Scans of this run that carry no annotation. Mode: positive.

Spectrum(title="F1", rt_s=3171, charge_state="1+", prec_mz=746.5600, mz_array=np.array([184.029,185.003,185.990,686.440,687.555,728.720]), intensity_array=np.array([100,23,7,3,9,2]))

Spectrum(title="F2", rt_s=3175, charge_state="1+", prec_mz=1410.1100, mz_array=np.array([703.695,704.693,706.652,707.665,717.602,718.658,720.678,721.658,886.956,887.788,889.705,890.728]), intensity_array=np.array([64,49,87,52,3,4,10,7,2,2,100,79]))

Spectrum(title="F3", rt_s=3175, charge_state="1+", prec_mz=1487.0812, mz_array=np.array([706.661,707.677,708.728,720.695,721.783,730.748,731.775,744.703,756.693,757.783,780.721,781.715,782.708,783.725,794.823,795.719,796.724,889.724,965.889,966.839,1428.393,1429.295]), intensity_array=np.array([94,35,8,15,4,7,8,13,10,10,34,46,100,5,5,7,14,5,7,4,5,6]))

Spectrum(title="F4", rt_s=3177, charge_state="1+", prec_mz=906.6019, mz_array=np.array([310.218,355.206,364.317,429.087,577.590,579.624,597.703,609.714,639.765,640.730,650.651,651.740,720.622,721.716,736.761,846.671,848.788,861.145,871.854,874.765,888.762,889.833]), intensity_array=np.array([9,6,35,12,7,13,7,11,20,53,8,26,100,19,7,6,10,15,7,55,24,6]))

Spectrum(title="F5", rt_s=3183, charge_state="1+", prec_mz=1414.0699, mz_array=np.array([706.676,707.660,708.640,720.654,721.674,722.689,889.743,890.732,891.698,1354.244,1355.221]), intensity_array=np.array([82,100,30,12,14,4,4,6,3,3,3]))

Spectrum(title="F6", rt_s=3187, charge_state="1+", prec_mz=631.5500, mz_array=np.array([145.179,161.110,163.187,189.213,202.131,267.330,268.297,269.274,271.251,272.262,289.293,290.257,291.282,328.387,342.342,345.327,346.323,347.306,556.776,557.690,575.615,613.655]), intensity_array=np.array([8,8,16,9,10,20,20,9,16,10,12,24,10,13,13,50,100,48,13,23,14,51]))

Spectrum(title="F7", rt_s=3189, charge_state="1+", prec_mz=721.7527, mz_array=np.array([184.073,185.076,186.077,187.081,198.088]), intensity_array=np.array([100,27,18,3,6]))

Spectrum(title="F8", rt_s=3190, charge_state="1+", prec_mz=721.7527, mz_array=np.array([184.032,185.020,186.014,187.028,198.123,336.238,337.253,368.442,369.324,385.348,386.314,406.477,580.610,661.643,663.669,665.620,703.040,703.684,704.739]), intensity_array=np.array([44,14,8,2,4,52,33,100,3,15,21,10,3,4,2,6,4,30,5]))

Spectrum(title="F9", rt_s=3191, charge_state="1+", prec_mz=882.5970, mz_array=np.array([184.008,498.462,552.397,570.527,616.717,626.688,627.750,699.752,795.645,850.699,864.836]), intensity_array=np.array([100,3,6,7,7,5,16,3,3,6,13]))

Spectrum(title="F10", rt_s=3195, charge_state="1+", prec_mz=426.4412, mz_array=np.array([370.301,384.438,396.435,408.460,409.361]), intensity_array=np.array([3,2,4,100,12]))

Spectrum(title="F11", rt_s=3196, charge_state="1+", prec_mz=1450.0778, mz_array=np.array([706.655,707.651,720.668,721.684,744.660,745.671,758.673,759.664,889.746,890.713,927.696,928.790,1391.214,1392.142]), intensity_array=np.array([89,42,12,5,100,50,16,6,6,3,7,2,3,5]))

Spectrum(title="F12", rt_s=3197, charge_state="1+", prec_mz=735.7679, mz_array=np.array([124.999,184.073,185.076,186.077]), intensity_array=np.array([3,100,23,12]))

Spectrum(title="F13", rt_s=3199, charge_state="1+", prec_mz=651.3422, mz_array=np.array([277.258,295.271,322.020,591.716,593.593,594.478,595.458,632.660,634.229,634.934]), intensity_array=np.array([8,62,32,3,3,7,7,10,100,2]))

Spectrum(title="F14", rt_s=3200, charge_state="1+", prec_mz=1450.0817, mz_array=np.array([706.634,718.582,720.681,732.687,743.804,744.676,745.633,758.626,889.720,927.668,1391.241]), intensity_array=np.array([85,5,12,4,2,100,2,14,5,6,6]))

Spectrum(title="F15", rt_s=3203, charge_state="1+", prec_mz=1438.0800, mz_array=np.array([706.672,707.673,708.676,720.698,730.722,731.852,732.716,733.681,746.706,889.754,915.777,1379.248]), intensity_array=np.array([97,9,3,13,6,12,100,3,14,7,7,7]))

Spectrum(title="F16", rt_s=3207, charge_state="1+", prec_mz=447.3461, mz_array=np.array([85.087,99.043,141.089,148.976,289.089,307.188,429.459,431.138]), intensity_array=np.array([13,12,61,5,100,35,5,6]))

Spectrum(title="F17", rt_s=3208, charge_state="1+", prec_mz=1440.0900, mz_array=np.array([706.668,707.662,708.649,720.705,721.689,722.756,732.646,733.654,734.654,746.667,747.672,748.680,889.697,890.786,891.707,915.688,916.755,917.806,1380.281,1381.244]), intensity_array=np.array([73,88,26,12,12,3,77,100,32,12,15,4,4,5,2,4,6,3,8,6]))

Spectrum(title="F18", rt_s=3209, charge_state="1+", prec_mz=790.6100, mz_array=np.array([184.049,603.677,604.709,605.683,649.616,692.664,731.650,732.688,772.831]), intensity_array=np.array([14,9,15,100,74,3,4,11,3]))

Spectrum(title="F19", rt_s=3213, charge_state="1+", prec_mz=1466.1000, mz_array=np.array([732.684,733.657,734.646,746.690,747.683,748.672,915.717,916.745,1406.246,1407.322]), intensity_array=np.array([86,100,26,12,14,4,4,7,5,2]))

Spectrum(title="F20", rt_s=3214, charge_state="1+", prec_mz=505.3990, mz_array=np.array([153.128,245.305,251.293,281.215,283.240,294.365,351.407,379.318,393.352,418.432,434.427,445.527,449.518,460.523,461.698,463.426,469.565,471.838,477.676,487.567,488.566,497.252]), intensity_array=np.array([2,4,3,4,5,2,3,4,3,3,3,6,24,3,4,2,6,2,3,100,8,4]))

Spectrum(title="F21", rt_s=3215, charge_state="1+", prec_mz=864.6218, mz_array=np.array([540.622,598.711,679.795,702.612,732.731,733.697,734.614,806.766,832.760,846.827]), intensity_array=np.array([24,3,12,4,20,100,2,2,3,3]))

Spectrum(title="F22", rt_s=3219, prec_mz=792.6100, mz_array=np.array([146.981,184.073,185.076,587.501,609.483,651.522,733.475]), intensity_array=np.array([15,100,5,6,24,3,11]))

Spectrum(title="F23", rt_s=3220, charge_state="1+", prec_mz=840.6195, mz_array=np.array([184.087,653.705,654.706,655.677,657.593,699.664,708.652,709.774,742.807,755.643,781.774,782.789,808.811,822.816,823.761]), intensity_array=np.array([5,8,11,100,2,19,2,5,3,3,6,2,3,7,3]))

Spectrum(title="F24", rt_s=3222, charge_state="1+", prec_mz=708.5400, mz_array=np.array([124.999,184.073,185.076,186.077]), intensity_array=np.array([3,100,25,11]))

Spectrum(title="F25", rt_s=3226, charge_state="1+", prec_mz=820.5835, mz_array=np.array([184.060,184.802,508.485,627.788,628.673,637.696,761.573,802.815]), intensity_array=np.array([100,3,3,2,13,3,29,4]))

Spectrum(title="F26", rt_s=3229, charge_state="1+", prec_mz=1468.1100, mz_array=np.array([98.984,125.000,184.073,185.076,186.077]), intensity_array=np.array([3,9,100,20,11]))

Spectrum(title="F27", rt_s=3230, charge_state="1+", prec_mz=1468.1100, mz_array=np.array([732.733,733.740,734.699,735.672,736.668,746.700,747.736,748.706,749.721,915.894,916.822,917.787,918.764,1408.278,1409.271]), intensity_array=np.array([40,99,100,54,8,7,14,16,9,2,4,7,5,6,3]))

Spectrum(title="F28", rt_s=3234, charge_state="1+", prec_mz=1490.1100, mz_array=np.array([706.702,707.713,732.692,733.703,734.754,746.725,747.739,756.735,757.740,758.701,770.694,771.705,772.688,782.738,783.744,784.719,915.692,916.853,940.786,941.852,1430.347,1431.252]), intensity_array=np.array([4,5,100,35,7,15,4,33,39,86,4,5,13,5,9,4,6,3,4,5,4,6]))

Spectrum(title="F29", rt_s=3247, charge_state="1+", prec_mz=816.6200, mz_array=np.array([184.023,629.685,630.702,631.666,633.659,675.654,757.570,798.750,799.805]), intensity_array=np.array([12,12,17,100,4,7,22,4,4]))

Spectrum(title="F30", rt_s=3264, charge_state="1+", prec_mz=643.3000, mz_array=np.array([249.260,267.255,268.299,340.130,341.089,342.052,624.445,625.571,626.381]), intensity_array=np.array([3,38,12,10,3,16,3,25,100]))

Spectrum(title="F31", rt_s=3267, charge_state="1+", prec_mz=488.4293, mz_array=np.array([149.055,167.178,179.180,203.180,233.268,250.305,284.351,355.170,357.851,366.422,392.451,411.325,428.247,429.504,432.518,453.450,471.484,472.295,479.028]), intensity_array=np.array([3,2,3,2,3,39,3,3,5,7,3,2,3,5,6,4,100,9,3]))

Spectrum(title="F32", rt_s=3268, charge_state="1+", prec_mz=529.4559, mz_array=np.array([398.490,412.506,473.534,510.585,511.591,512.541]), intensity_array=np.array([7,100,3,3,11,3]))

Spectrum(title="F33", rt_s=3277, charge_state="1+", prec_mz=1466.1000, mz_array=np.array([706.685,707.665,708.645,720.732,732.702,733.689,734.667,746.769,747.710,748.800,758.693,759.727,760.756,915.786,916.780,1406.327,1407.274]), intensity_array=np.array([10,11,3,2,78,100,27,13,15,5,12,14,4,4,6,5,4]))

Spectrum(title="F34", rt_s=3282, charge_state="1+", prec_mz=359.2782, mz_array=np.array([107.119,129.103,131.160,135.098,145.094,159.159,161.203,173.194,185.183,211.164,225.225,247.168,257.304,267.295,289.275,294.367,297.218,303.336,323.093,331.410,341.381,342.262]), intensity_array=np.array([8,5,6,92,10,7,13,9,11,6,5,100,4,23,5,5,7,12,6,7,72,15]))

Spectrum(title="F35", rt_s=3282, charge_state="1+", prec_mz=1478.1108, mz_array=np.array([718.760,719.869,720.673,721.371,732.787,734.729,746.773,758.684,759.609,760.761,772.681,903.735,941.782,942.819,943.791,1419.319]), intensity_array=np.array([3,4,85,3,7,16,7,100,7,3,14,5,8,2,3,6]))

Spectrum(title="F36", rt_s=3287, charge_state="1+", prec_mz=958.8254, mz_array=np.array([605.846,611.679,616.759,627.652,634.876,730.998,757.791,758.740,771.221,772.704,773.972,788.682,862.675,865.022,899.017,899.916,900.879,905.096,922.787,926.837,940.884,941.885]), intensity_array=np.array([20,15,11,10,9,9,12,12,11,42,12,13,12,10,11,9,12,14,12,38,100,29]))

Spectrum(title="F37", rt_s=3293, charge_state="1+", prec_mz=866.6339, mz_array=np.array([184.090,307.243,309.371,483.493,501.452,584.445,611.715,618.789,626.061,653.797,680.103,681.675,683.556,720.749,721.773,725.854,734.780,735.807,807.169,808.700,848.907,849.763]), intensity_array=np.array([5,3,3,3,3,3,9,3,3,6,3,88,3,4,4,6,4,30,3,100,7,6]))

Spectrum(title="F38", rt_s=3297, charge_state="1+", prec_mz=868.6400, mz_array=np.array([148.112,184.073,185.077,197.133,213.957,233.068,234.071,246.088,262.083,263.728,265.220,266.105,285.094,310.801,421.783,443.692,448.287,517.666,601.381,681.327,685.494,686.363]), intensity_array=np.array([3,64,5,3,3,23,6,100,6,3,3,2,3,3,3,2,3,3,3,3,4,3]))

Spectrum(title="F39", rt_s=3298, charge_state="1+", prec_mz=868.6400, mz_array=np.array([184.048,246.071,531.813,591.655,605.689,612.578,613.674,627.616,655.759,683.721,727.650,730.725,740.841,783.770,787.786,808.812,809.753,810.800,836.741,850.240,850.977,851.935]), intensity_array=np.array([10,77,11,8,22,8,100,11,19,80,9,8,12,19,9,9,37,27,35,16,75,14]))

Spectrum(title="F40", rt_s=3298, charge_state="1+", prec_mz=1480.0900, mz_array=np.array([720.687,721.672,722.665,732.723,733.755,734.770,735.687,746.765,747.744,758.732,759.706,760.723,772.713,773.721,774.810,903.846,904.877,941.890,942.875,943.944,1420.265,1421.316]), intensity_array=np.array([80,100,30,5,4,15,14,5,8,83,100,41,11,14,5,5,3,4,9,3,7,6]))

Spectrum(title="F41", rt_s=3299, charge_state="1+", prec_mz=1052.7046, mz_array=np.array([140.143,156.030,166.153,167.990,184.072,231.752,269.246,281.245,283.263,297.277,309.277,402.898,406.447,429.718,469.083,516.652,523.919,693.147,734.291,841.660,960.152]), intensity_array=np.array([4,4,4,4,6,4,100,7,6,16,77,4,5,5,4,4,5,4,4,5,5]))

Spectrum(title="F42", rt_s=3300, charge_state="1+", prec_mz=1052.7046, mz_array=np.array([269.260,309.227,401.329,443.363,548.682,566.721,677.750,678.447,722.632,839.771,872.689,890.754,894.709,952.800,982.115,996.105,1003.649,1016.967,1021.088,1034.840,1035.917,1042.882]), intensity_array=np.array([83,100,8,9,39,6,11,8,7,7,11,7,7,7,7,8,8,10,32,82,10,27]))

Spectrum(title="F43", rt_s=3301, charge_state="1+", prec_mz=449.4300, mz_array=np.array([169.093,197.125,207.188,211.164,221.175,225.193,239.181,253.216,267.238,281.247,291.263,295.271,309.291,323.313,337.325,365.355,375.427,379.416,393.429,403.482,413.457,431.475]), intensity_array=np.array([8,9,7,11,7,15,19,19,23,25,9,22,27,27,19,30,7,18,15,18,8,100]))

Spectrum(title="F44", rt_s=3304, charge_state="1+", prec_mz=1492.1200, mz_array=np.array([732.704,733.695,734.687,746.732,747.771,748.700,758.735,759.695,760.688,772.699,773.713,774.822,915.783,916.784,941.778,942.779,1432.324,1433.259]), intensity_array=np.array([80,93,24,13,15,3,83,100,30,12,15,3,4,5,4,7,9,4]))

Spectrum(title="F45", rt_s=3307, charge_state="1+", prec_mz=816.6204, mz_array=np.array([184.077,629.670,630.894,631.686,632.690,675.605,718.680,756.461,757.691,758.661,798.845]), intensity_array=np.array([8,6,10,100,2,24,4,2,9,23,4]))

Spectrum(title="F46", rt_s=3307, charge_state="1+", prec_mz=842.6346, mz_array=np.array([184.013,655.673,656.703,657.696,658.557,659.602,744.793,782.645,783.615,784.724,824.915]), intensity_array=np.array([5,11,16,100,2,3,2,3,14,5,7]))

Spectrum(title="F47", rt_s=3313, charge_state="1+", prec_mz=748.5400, mz_array=np.array([125.000,184.073,185.076,186.077]), intensity_array=np.array([3,100,25,10]))

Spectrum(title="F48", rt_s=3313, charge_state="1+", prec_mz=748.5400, mz_array=np.array([184.069,185.060,186.026,359.290,361.381,362.298,388.359,390.337,391.126,624.666,730.657]), intensity_array=np.array([73,19,6,26,3,3,15,100,2,3,27]))

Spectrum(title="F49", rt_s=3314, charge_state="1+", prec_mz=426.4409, mz_array=np.array([102.091,144.968,168.851,178.135,184.071,204.263,212.063,259.207,296.329,299.721,300.324,307.671,343.318,364.693,396.419,408.419]), intensity_array=np.array([51,22,28,22,33,26,26,28,36,24,88,24,26,31,100,43]))

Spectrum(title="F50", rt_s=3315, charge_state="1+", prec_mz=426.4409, mz_array=np.array([128.158,173.187,186.234,202.121,214.190,216.260,217.111,238.259,259.261,285.306,308.322,323.370,324.235,338.378,356.658,363.333,380.437,382.404,397.443,409.458,410.245,417.184]), intensity_array=np.array([2,3,3,3,4,4,4,3,55,4,2,4,3,9,8,7,3,5,4,100,4,5]))

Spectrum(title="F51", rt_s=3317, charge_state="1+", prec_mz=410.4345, mz_array=np.array([137.138,177.200,207.241,235.297,244.115,251.205,270.339,282.339,297.358,308.377,310.318,311.131,341.174,352.426,353.387,362.763,369.272,375.456,378.352,392.451,393.409]), intensity_array=np.array([5,4,4,4,6,5,5,4,4,5,4,6,31,9,4,4,6,8,7,100,36]))

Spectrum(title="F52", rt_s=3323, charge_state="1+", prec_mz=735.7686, mz_array=np.array([106.888,175.151,184.073,185.076,186.077,187.081,215.158,368.388,369.391,387.288,430.207,461.732,492.112,552.023,573.267,671.468]), intensity_array=np.array([3,2,69,14,14,3,2,98,100,9,2,2,2,2,2,2]))

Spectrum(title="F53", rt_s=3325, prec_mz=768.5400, mz_array=np.array([184.039,585.611,625.673,626.725,627.641,628.440,709.568,710.377]), intensity_array=np.array([7,16,8,21,91,3,100,4]))

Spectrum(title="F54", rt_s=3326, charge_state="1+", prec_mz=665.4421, mz_array=np.array([95.085,109.101,123.116,125.000,166.840,174.972,184.073,185.077,187.925,237.945,309.277,325.149,341.321,352.393,440.205,441.200,446.798,496.269,497.274]), intensity_array=np.array([4,6,4,4,4,3,100,10,3,3,7,3,3,9,7,4,3,11,12]))

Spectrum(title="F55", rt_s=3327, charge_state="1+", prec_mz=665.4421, mz_array=np.array([184.058,185.164,310.317,371.113,524.559,552.534,553.483,581.059,581.712,605.668,606.719,607.770,608.531,609.508,610.360,628.791,629.691,630.669,633.719,646.685,647.645,648.693]), intensity_array=np.array([25,4,4,5,15,5,11,4,5,10,8,23,41,100,5,4,12,46,4,39,62,28]))

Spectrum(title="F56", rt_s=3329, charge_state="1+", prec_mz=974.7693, mz_array=np.array([184.073,257.798,281.246,282.250,283.250,309.278,310.282,368.386,383.139,439.202,490.109,495.264,551.327,607.390,958.456]), intensity_array=np.array([7,2,12,7,2,14,8,9,3,37,2,100,53,10,2]))

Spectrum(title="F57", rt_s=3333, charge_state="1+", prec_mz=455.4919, mz_array=np.array([167.217,184.101,187.235,201.245,203.228,218.242,257.265,259.246,287.351,305.370,327.289,390.672,396.466,397.450,398.851,400.274,408.843,413.492,423.696,436.757,437.535,438.499]), intensity_array=np.array([6,4,37,8,15,21,4,5,5,4,4,8,15,21,6,9,6,9,8,8,100,83]))

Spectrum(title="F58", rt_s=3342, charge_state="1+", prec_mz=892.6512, mz_array=np.array([549.786,550.735,568.617,626.737,637.026,637.779,687.233,707.764,709.620,746.804,747.758,760.761,761.832,771.736,808.806,832.863,833.677,834.808,857.859,860.809,874.759,875.694]), intensity_array=np.array([6,14,7,6,5,14,5,76,7,14,56,27,51,7,5,6,6,22,6,25,100,16]))

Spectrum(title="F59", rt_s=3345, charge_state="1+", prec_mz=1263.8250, mz_array=np.array([483.482,603.644,613.688,615.546,632.803,783.568,791.691,794.021,955.870,957.044,966.194,970.928,971.689,972.903,973.618,1021.158,1089.158,1114.002,1137.344,1170.124,1229.029,1246.494]), intensity_array=np.array([46,28,100,34,21,30,20,56,91,98,23,34,21,41,50,26,21,23,35,27,44,33]))

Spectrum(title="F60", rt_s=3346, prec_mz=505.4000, mz_array=np.array([151.164,221.144,235.089,267.234,281.146,283.152,342.721,355.256,416.076,417.265,445.463,446.320,447.550,449.515,459.561,463.556,473.668,475.663,486.664,487.559,488.515,497.020]), intensity_array=np.array([3,2,5,3,3,6,3,3,3,6,5,3,7,11,5,4,7,6,6,100,10,3]))

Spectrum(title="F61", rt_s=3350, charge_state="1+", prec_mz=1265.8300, mz_array=np.array([309.346,310.302,334.364,591.711,631.548,663.635,712.802,716.636,728.734,749.639,782.840,788.728,869.812,873.936,878.747,974.983,995.992,1096.980,1124.660,1192.416,1248.163,1249.026]), intensity_array=np.array([100,30,5,5,8,5,8,5,6,7,6,6,7,7,7,9,5,8,7,5,20,10]))

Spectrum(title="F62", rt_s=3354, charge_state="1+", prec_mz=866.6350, mz_array=np.array([95.085,119.084,124.999,135.115,151.998,158.117,159.120,184.073,286.054,328.920,427.390,478.009,478.327,479.331,484.890,506.350,515.325,681.581,752.378,754.049,851.056]), intensity_array=np.array([7,7,5,5,4,16,5,100,4,4,4,5,8,13,6,11,4,12,4,5,5]))

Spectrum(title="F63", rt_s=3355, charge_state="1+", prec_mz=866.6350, mz_array=np.array([478.488,479.334,504.538,505.541,506.493,600.664,609.709,610.689,611.641,625.631,681.086,681.726,725.682,734.789,735.765,749.721,790.772,806.827,808.829,834.761,848.279,848.900]), intensity_array=np.array([9,9,8,10,9,3,7,30,68,3,4,100,5,6,17,8,3,5,24,9,5,31]))

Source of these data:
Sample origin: Homo sapiens
Acquired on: LTQ Orbitrap Velos
Material: primary lung fibroblasts
Method: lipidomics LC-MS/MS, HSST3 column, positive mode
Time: 48 h
Treatment: icMERS-CoV infection
Study: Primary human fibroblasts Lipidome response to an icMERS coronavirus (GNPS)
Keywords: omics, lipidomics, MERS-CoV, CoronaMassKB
